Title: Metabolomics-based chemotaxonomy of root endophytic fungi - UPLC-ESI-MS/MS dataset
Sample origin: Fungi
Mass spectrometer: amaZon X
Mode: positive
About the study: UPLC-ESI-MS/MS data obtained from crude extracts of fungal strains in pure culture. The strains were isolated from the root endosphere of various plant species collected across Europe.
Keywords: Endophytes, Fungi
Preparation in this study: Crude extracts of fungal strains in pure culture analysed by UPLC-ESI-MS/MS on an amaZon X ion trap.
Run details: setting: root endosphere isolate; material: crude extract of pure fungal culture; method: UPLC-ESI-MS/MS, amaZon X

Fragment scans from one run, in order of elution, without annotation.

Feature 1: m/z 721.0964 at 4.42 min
380.064=4; 394.123=7; 395.109=4; 396.076=6; 412.143=40; 413.116=10; 414.087=12; 574.247=100; 575.254=43; 576.244=39; 577.287=17; 704.376=71; 705.347=34

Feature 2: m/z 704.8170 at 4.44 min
378.158=9; 379.161=4; 396.171=41; 397.173=13; 558.288=100; 558.477=14; 559.236=53; 560.235=9

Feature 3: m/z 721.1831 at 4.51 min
396.108=5; 398.148=4; 412.050=4; 414.137=30; 415.129=8; 574.280=7; 575.226=4; 576.283=100; 577.275=27; 702.407=5; 704.371=9; 716.339=5; 718.348=21; 719.338=11

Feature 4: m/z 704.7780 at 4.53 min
378.165=6; 379.157=3; 396.121=41; 397.153=10; 558.246=100; 559.247=47; 560.262=11

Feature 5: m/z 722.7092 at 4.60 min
396.100=5; 398.192=7; 414.143=35; 415.131=15; 576.290=100; 577.231=43; 578.235=9; 704.305=5

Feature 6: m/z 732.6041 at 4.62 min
406.096=3; 586.175=4; 714.349=100; 715.370=47; 716.324=28

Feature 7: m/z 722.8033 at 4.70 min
378.152=98; 379.133=26; 379.993=4; 380.184=5; 394.220=4; 396.159=23; 397.183=8; 398.177=9; 399.194=3; 414.145=22; 415.184=9; 416.161=12; 556.251=6; 558.273=6; 576.275=55; 577.254=23; 578.264=34; 579.347=9; 702.385=11; 703.391=7; 704.377=100; 705.331=43; 706.286=9; 718.414=4; 720.332=19

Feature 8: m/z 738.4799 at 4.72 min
368.167=4; 380.153=14; 382.082=4; 394.082=3; 396.146=12; 397.176=5; 410.081=4; 412.117=7; 414.093=3; 430.112=15; 431.106=5; 592.260=26; 593.283=9; 692.368=12; 693.476=8; 703.370=4; 704.373=3; 706.366=7; 718.414=24; 719.408=12; 720.370=100; 721.321=47; 722.364=13; 736.414=9

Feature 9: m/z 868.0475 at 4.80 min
380.100=4; 398.208=12; 399.234=4; 560.319=28; 561.309=12; 706.428=74; 707.388=34; 708.422=6; 720.404=7; 721.380=6; 722.368=7; 850.426=11; 851.454=3; 866.515=100

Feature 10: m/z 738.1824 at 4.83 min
345.914=5; 396.135=5; 398.045=6; 399.206=5; 412.085=4; 430.091=3; 590.276=19; 591.260=10; 592.266=7; 692.404=4; 703.321=7; 704.379=6; 706.395=4; 707.390=5; 718.324=19; 719.411=11; 720.366=100; 721.337=55; 722.314=5; 736.420=74

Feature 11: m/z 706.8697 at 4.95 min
380.105=5; 398.170=30; 399.157=13; 560.260=100; 561.264=35; 562.248=5

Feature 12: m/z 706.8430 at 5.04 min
380.171=5; 381.187=4; 398.174=35; 399.168=7; 400.197=3; 560.302=100; 561.268=49; 562.297=10; 704.398=15
